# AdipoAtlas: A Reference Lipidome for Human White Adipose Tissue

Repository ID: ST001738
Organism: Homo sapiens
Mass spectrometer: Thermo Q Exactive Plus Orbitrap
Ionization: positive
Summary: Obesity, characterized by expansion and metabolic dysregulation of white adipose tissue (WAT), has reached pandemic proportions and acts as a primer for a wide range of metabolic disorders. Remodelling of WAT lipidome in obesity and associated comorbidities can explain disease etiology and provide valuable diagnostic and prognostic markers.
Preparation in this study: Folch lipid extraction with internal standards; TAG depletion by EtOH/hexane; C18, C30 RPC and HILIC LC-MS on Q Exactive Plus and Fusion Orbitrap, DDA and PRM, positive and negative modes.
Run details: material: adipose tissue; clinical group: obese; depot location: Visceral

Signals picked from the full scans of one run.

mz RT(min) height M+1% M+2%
236.162 1.39 2.7e6 - -
164.040 1.39 2.2e6 10 5
471.073 1.39 1.9e6 23 48
206.079 1.39 8.2e5 13 67
267.001 1.40 1.4e6 10 44
133.101 1.40 8.5e5 - -
197.038 1.40 8.4e5 - -
179.143 1.40 6.0e5 - -
239.128 1.40 1.2e6 - -
164.040 1.41 2.0e6 - -
214.095 1.41 6.1e5 - -
277.128 1.42 7.5e5 15 -
239.085 1.43 1.7e6 - -
215.184 1.43 1.2e6 - -
197.154 1.44 8.9e5 - -
246.243 1.46 7.1e5 - -
441.788 1.46 1.2e6 52 -
239.128 1.48 2.2e6 - -
377.005 1.49 1.0e6 14 52
251.162 1.49 1.0e6 - -
193.159 1.52 2.1e6 - -
308.028 1.53 2.9e6 14 -
163.075 1.53 2.5e6 13 -
175.148 1.53 1.1e6 16 -
211.169 1.54 2.1e6 - -
261.110 1.54 1.1e6 16 -
239.164 1.54 7.0e5 21 -
219.095 1.59 1.5e6 - -
310.026 1.59 1.2e6 16 -
300.125 1.60 6.9e5 - -
282.206 1.60 5.7e5 - -
268.188 1.61 8.2e5 - -
299.121 1.63 3.7e6 - -
125.986 1.63 1.4e6 - -
214.084 1.65 5.8e5 - -
266.152 1.66 2.2e6 16 -
273.254 1.66 1.4e6 - -
214.095 1.72 5.9e5 - -
252.217 1.75 7.6e5 - -
230.175 1.76 6.1e5 - -
235.190 1.78 1.7e6 14 -
167.013 1.81 1.1e6 6 -
263.121 1.85 6.1e5 20 -
177.055 1.88 3.5e6 - -
214.084 1.88 6.3e5 - -
225.196 1.91 2.4e6 15 -
223.096 1.91 2.0e6 14 -
295.101 1.91 6.3e5 22 -
146.980 1.92 4.6e6 - -
177.055 1.92 3.9e6 14 -
226.123 1.92 2.9e6 15 -
158.154 1.92 1.1e6 11 -
197.165 1.92 6.9e5 - -
103.956 1.94 1.2e6 - -
149.023 1.97 3.5e6 - -
102.092 1.97 2.4e6 - -
432.311 1.97 1.3e6 29 -
414.300 1.97 8.0e5 33 -
240.051 1.99 6.1e5 18 -
308.126 2.01 3.1e6 18 -
255.156 2.01 2.6e6 13 -
102.092 2.01 2.2e6 - -
324.100 2.01 8.5e5 - -
384.772 2.01 8.5e5 - -
233.175 2.02 5.2e6 14 -
285.079 2.04 5.5e6 19 34
249.206 2.04 2.5e6 13 -
172.141 2.04 2.1e6 7 -
322.259 2.04 1.0e6 - -
418.243 2.04 9.2e5 25 -
299.183 2.05 1.6e6 - -
201.055 2.05 7.4e5 15 -
119.086 2.07 6.8e5 - -
149.023 2.08 1.2e6 - -
249.185 2.08 7.6e5 - -
214.095 2.10 6.4e5 - -
288.151 2.10 8.8e5 - -
327.008 2.11 4.3e6 10 88
102.092 2.12 1.9e6 - -
331.002 2.12 1.2e6 10 -
365.277 2.12 8.2e5 - -
214.084 2.13 6.6e5 - -
343.295 2.17 1.9e6 20 -
119.086 2.17 1.8e6 - -
450.321 2.17 1.2e6 28 -
339.154 2.17 7.9e5 - -
217.162 2.18 6.0e5 - -
286.201 2.22 5.8e5 - -
119.086 2.23 3.1e6 - -
135.080 2.26 9.0e5 - -
274.274 2.27 1.8e6 - -
284.128 2.27 1.1e6 19 -
214.084 2.29 6.2e5 - -
125.986 2.30 1.5e6 - -
172.170 2.30 1.2e6 11 -
102.092 2.32 2.4e6 - -
250.119 2.33 6.1e6 14 -
419.240 2.33 7.0e5 - -
237.185 2.39 1.0e6 - -
120.089 2.39 6.2e5 - -
214.084 2.40 6.1e5 - -
102.092 2.42 2.6e6 - -
116.053 2.42 6.2e5 - -
437.193 2.43 3.8e6 - -
281.138 2.43 2.1e6 17 -
100.076 2.44 6.1e6 - -
453.167 2.44 2.3e6 25 8
135.080 2.44 1.5e6 12 -
114.092 2.44 1.1e6 - -
438.197 2.46 1.1e6 - -
102.092 2.47 2.3e6 - -
256.227 2.47 1.3e6 16 -
227.200 2.48 1.6e6 16 -
214.084 2.49 5.7e5 - -
100.076 2.52 5.9e6 - -
149.060 2.53 2.4e6 10 -
315.123 2.53 1.4e6 17 -
332.149 2.53 9.5e5 19 -
214.095 2.55 7.6e5 11 -
334.141 2.55 1.3e6 22 -
313.163 2.56 2.7e6 - -
102.092 2.56 2.7e6 - -
245.111 2.56 1.6e6 15 -
100.076 2.64 5.8e6 - -
219.174 2.64 1.1e6 - -
135.117 2.67 8.8e5 10 -
153.127 2.67 8.4e5 - -
209.190 2.68 1.6e6 14 -
172.115 2.70 8.9e5 12 5
214.085 2.71 5.8e5 - -
379.131 2.73 2.2e6 26 7
191.179 2.73 1.6e6 15 -
363.157 2.73 1.0e6 22 -
214.084 2.74 7.0e5 - -
214.085 2.80 6.3e5 - -
253.180 2.86 1.3e6 16 -
214.084 2.87 6.8e5 - -
100.076 2.88 5.8e6 - -
214.095 2.89 7.2e5 - -
456.296 2.92 6.1e5 36 -
214.084 2.93 6.5e5 - -
100.076 2.93 5.2e6 - -
461.251 2.95 8.1e5 23 -
100.076 2.96 5.9e6 - -
214.095 2.99 6.8e5 10 -
325.201 3.01 1.2e6 - -
100.076 3.02 5.2e6 - -
214.095 3.11 6.4e5 - -
214.085 3.11 6.3e5 - -
149.023 3.12 9.9e5 - -
214.095 3.16 7.3e5 11 -
327.078 3.18 1.4e6 - -
214.084 3.19 6.6e5 - -
288.253 3.24 2.7e6 18 -
266.150 3.24 1.2e6 - -
310.235 3.26 1.9e6 18 -
331.188 3.32 1.3e6 - -
214.084 3.32 7.1e5 - -
291.195 3.34 5.8e6 22 2
102.092 3.34 2.4e6 - -
165.055 3.37 1.1e6 10 -
253.143 3.37 1.1e6 18 -
197.081 3.37 7.0e5 - -
326.233 3.37 6.7e5 19 -
100.076 3.40 5.5e6 - -
114.092 3.42 1.0e6 - -
244.227 3.43 2.1e6 15 -
249.185 3.46 1.3e6 - -
161.096 3.46 1.2e6 13 -
277.180 3.47 2.7e6 17 2
322.238 3.47 1.3e6 23 -
203.107 3.47 1.2e6 15 -
299.162 3.48 7.3e5 19 -
235.169 3.51 6.1e6 16 -
279.232 3.52 7.9e5 - -
452.322 3.57 4.5e6 23 -
304.300 3.57 3.3e6 25 -
233.211 3.57 1.6e6 15 -
436.296 3.58 3.6e6 29 4
218.129 3.58 2.8e6 13 -
305.168 3.58 1.2e6 22 6
214.095 3.58 7.6e5 - -
163.075 3.59 3.9e6 12 -
365.136 3.60 6.5e5 - -
214.084 3.62 6.4e5 - -
343.154 3.63 2.4e6 23 -
119.086 3.63 9.4e5 - -
360.180 3.63 1.0e6 27 -
284.222 3.69 7.2e5 - -
103.956 3.70 1.1e6 - -
214.085 3.70 7.0e5 - -
309.206 3.72 3.3e6 - -
349.199 3.72 7.7e5 22 -
371.327 3.72 7.0e5 24 -
214.095 3.75 6.5e5 - -
310.209 3.76 7.3e5 10 -
155.047 3.77 2.3e6 4 -
516.259 3.78 7.3e5 28 -
312.230 3.78 6.8e5 - -
433.178 3.78 5.9e5 23 33
